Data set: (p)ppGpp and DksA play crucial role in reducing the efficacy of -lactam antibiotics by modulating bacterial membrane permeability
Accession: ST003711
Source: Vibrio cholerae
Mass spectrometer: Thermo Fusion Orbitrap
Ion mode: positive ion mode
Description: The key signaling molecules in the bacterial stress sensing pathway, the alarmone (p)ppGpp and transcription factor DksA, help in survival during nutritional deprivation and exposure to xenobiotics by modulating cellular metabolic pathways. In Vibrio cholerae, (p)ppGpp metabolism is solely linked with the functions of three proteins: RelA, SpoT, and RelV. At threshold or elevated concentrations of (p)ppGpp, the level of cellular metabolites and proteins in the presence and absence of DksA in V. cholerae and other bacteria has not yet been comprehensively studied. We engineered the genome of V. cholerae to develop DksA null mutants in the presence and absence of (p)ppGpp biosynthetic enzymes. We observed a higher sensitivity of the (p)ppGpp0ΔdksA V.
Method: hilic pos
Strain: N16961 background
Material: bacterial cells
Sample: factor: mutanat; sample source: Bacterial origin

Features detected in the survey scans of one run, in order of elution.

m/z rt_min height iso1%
466.1485 15.22 5.1e3 -
410.7203 15.22 4.7e3 -
150.0267 15.25 4.6e3 -
196.9524 15.28 1.3e4 -
538.1626 15.28 4.6e3 -
165.0509 15.31 2.6e4 -
87.0442 15.31 5.7e3 -
562.6273 15.31 4.7e3 -
114.0551 15.34 4.6e3 -
572.6773 15.34 4.4e3 -
139.1482 15.37 1.2e4 -
195.1227 15.37 8.5e3 -
199.0390 15.39 1.4e4 -
263.2493 15.39 9.4e3 -
137.0459 15.39 5.6e3 -
252.8628 15.39 4.8e3 -
544.5121 15.39 4.5e3 -
201.0264 15.42 7.1e3 -
153.0910 15.42 5.2e3 -
284.7795 15.48 5.6e3 -
366.7307 15.48 5.0e3 -
376.7879 15.48 4.7e3 -
236.1129 15.51 6.5e3 -
340.6856 15.51 5.1e3 -
570.6797 15.54 4.7e3 -
392.6577 15.57 5.5e3 -
284.8054 15.57 4.8e3 -
172.1697 15.57 4.4e3 -
71.0857 15.60 1.6e4 -
234.1337 15.60 8.6e3 -
448.1167 15.60 4.5e3 -
195.1228 15.63 9.9e3 -
388.7202 15.72 4.9e3 -
306.2721 15.72 4.6e3 -
256.1908 15.72 4.4e3 -
372.3191 15.78 5.6e3 -
141.1638 15.81 1.9e4 -
137.1074 15.81 5.1e3 -
596.7036 15.81 4.9e3 -
127.1118 15.81 4.4e3 -
180.1594 15.84 1.1e4 -
294.7899 15.84 5.1e3 -
204.2264 15.87 6.6e3 -
458.6290 15.87 6.1e3 -
270.8105 15.87 5.4e3 -
174.1125 15.87 5.3e3 -
408.6262 15.87 4.7e3 -
195.1226 15.90 9.1e3 -
221.1384 15.90 5.5e3 -
264.2534 15.93 1.5e4 -
115.0885 15.93 5.0e3 -
290.2771 15.96 8.1e3 -
124.0244 15.96 7.1e3 -
558.5852 15.96 4.8e3 -
239.2006 16.04 5.1e3 -
328.7356 16.04 4.8e3 -
160.9014 16.07 5.8e4 -
195.1227 16.07 9.5e3 -
94.9297 16.10 5.1e4 -
460.6264 16.10 4.4e3 -
280.9498 16.13 4.6e3 -
158.0125 16.16 5.0e4 -
142.0350 16.16 1.3e4 -
448.1169 16.16 6.9e3 -
102.0551 16.16 5.7e3 -
107.0704 16.19 2.0e4 -
175.1329 16.19 1.0e4 -
263.2494 16.19 8.5e3 -
253.1799 16.19 5.0e3 -
186.0431 16.19 4.7e3 -
146.0812 16.22 8.4e3 -
300.2898 16.22 5.0e3 -
183.1380 16.22 4.7e3 -
167.0485 16.22 4.6e3 -
348.3110 16.22 4.5e3 -
195.1227 16.25 8.8e3 -
243.2319 16.25 4.8e3 -
268.1040 16.31 7.1e3 -
184.0455 16.34 2.0e4 -
306.2720 16.34 5.7e3 -
116.9860 16.34 5.5e3 -
372.8300 16.34 4.5e3 -
168.1231 16.37 4.4e3 -
181.1223 16.40 5.0e3 -
195.1228 16.43 9.4e3 -
334.8647 16.43 4.6e3 -
200.0230 16.46 6.6e4 -
256.1908 16.46 4.6e3 -
213.1849 16.52 7.4e3 -
470.5793 16.52 5.7e3 -
237.1849 16.52 4.5e3 -
248.1857 16.55 5.2e3 -
406.7438 16.58 4.6e3 -
199.2057 16.61 1.1e4 -
133.0860 16.61 9.7e3 -
84.0445 16.61 6.4e3 -
484.0762 16.66 4.9e3 -
98.0714 16.69 4.5e3 -
200.1726 16.72 9.4e3 -
136.0758 16.72 8.3e3 -
83.0857 16.72 6.9e3 -
450.7206 16.72 4.6e3 -
95.0605 16.72 4.5e3 -
289.1412 16.75 4.5e3 -
466.1489 16.78 7.0e3 -
424.6969 16.78 4.8e3 -
163.1329 16.81 6.9e4 -
185.1536 16.81 9.0e3 -
183.0615 16.84 1.1e4 -
289.2375 16.84 8.9e3 -
157.0860 16.84 5.1e3 -
97.1013 16.84 4.4e3 -
195.1228 16.87 9.6e3 -
155.1431 16.87 7.4e3 -
134.0812 16.93 5.5e3 -
284.8054 16.96 4.5e3 -
137.1326 16.99 2.8e4 -
247.2268 16.99 2.3e4 -
450.6161 16.99 4.5e3 -
297.1688 17.02 4.5e4 -
278.9518 17.02 1.4e4 -
420.3191 17.08 3.5e4 -
207.1744 17.08 8.6e3 -
217.1071 17.11 1.8e4 -
410.7204 17.11 5.9e3 -
368.8621 17.14 6.9e3 -
115.0885 17.14 4.5e3 -
414.6182 17.17 4.7e3 -
179.1278 17.17 4.7e3 -
145.0972 17.17 4.4e3 -
259.2129 17.20 2.9e4 19
165.0509 17.20 2.3e4 -
136.1050 17.20 1.2e4 -
159.1128 17.20 1.0e4 -
199.1693 17.23 5.9e4 -
81.0700 17.23 1.0e4 -
195.1226 17.23 8.7e3 -
256.1908 17.23 5.4e3 -
310.8203 17.23 5.0e3 -
286.7766 17.23 4.8e3 -
298.1721 17.26 7.3e3 -
450.6157 17.26 4.7e3 -
98.9755 17.28 1.3e4 -
362.7145 17.28 4.6e3 -
177.1121 17.28 4.5e3 -
176.0231 17.31 1.1e4 -
195.1226 17.31 8.8e3 -
87.0442 17.31 5.3e3 -
211.1693 17.31 5.0e3 -
170.1176 17.31 4.7e3 -
127.1118 17.37 5.5e3 -
173.1173 17.40 5.1e3 -
294.2914 17.40 4.5e3 -
221.1537 17.43 7.5e3 -
225.1850 17.43 4.7e3 -
305.2516 17.46 1.9e4 -
195.9771 17.46 5.1e3 -
284.7794 17.46 5.0e3 -
256.2635 17.49 9.0e3 -
263.2493 17.49 7.8e3 -
197.1536 17.49 7.0e3 -
227.1754 17.49 4.9e3 -
392.6519 17.49 4.6e3 -
136.0216 17.52 2.6e4 -
141.0911 17.52 6.4e3 -
326.8515 17.55 6.0e3 -
116.9860 17.55 6.0e3 -
167.1431 17.55 4.9e3 -
162.0761 17.55 4.7e3 -
195.1227 17.58 7.8e3 -
129.1023 17.61 4.7e3 -
79.0214 17.64 3.4e4 -
171.1380 17.64 1.6e4 -
139.0503 17.64 9.7e3 -
183.1016 17.64 6.6e3 -
248.7815 17.64 6.2e3 -
170.1176 17.64 4.9e3 -
125.0710 17.67 7.2e3 -
85.1013 17.70 2.4e4 -
124.0394 17.73 3.7e4 -
184.0455 17.73 2.3e4 -
75.0918 17.73 8.4e3 -
392.2878 17.73 4.7e3 -
484.5560 17.73 4.6e3 -
188.1281 17.73 4.4e3 -
446.1194 17.76 3.0e4 -
137.1074 17.76 5.0e3 -
74.0966 17.79 3.2e4 -
169.0374 17.79 5.7e3 -
368.8621 17.79 4.5e3 -
169.1223 17.82 7.4e3 -
75.0554 17.82 7.0e3 -
127.0754 17.82 6.4e3 -
143.0816 17.82 4.9e3 -
226.1591 17.85 8.0e3 -
167.1067 17.85 7.6e3 -
283.2632 17.85 6.4e3 -
113.0711 17.85 5.3e3 -
485.0735 17.85 5.0e3 -
174.1125 17.85 4.5e3 -
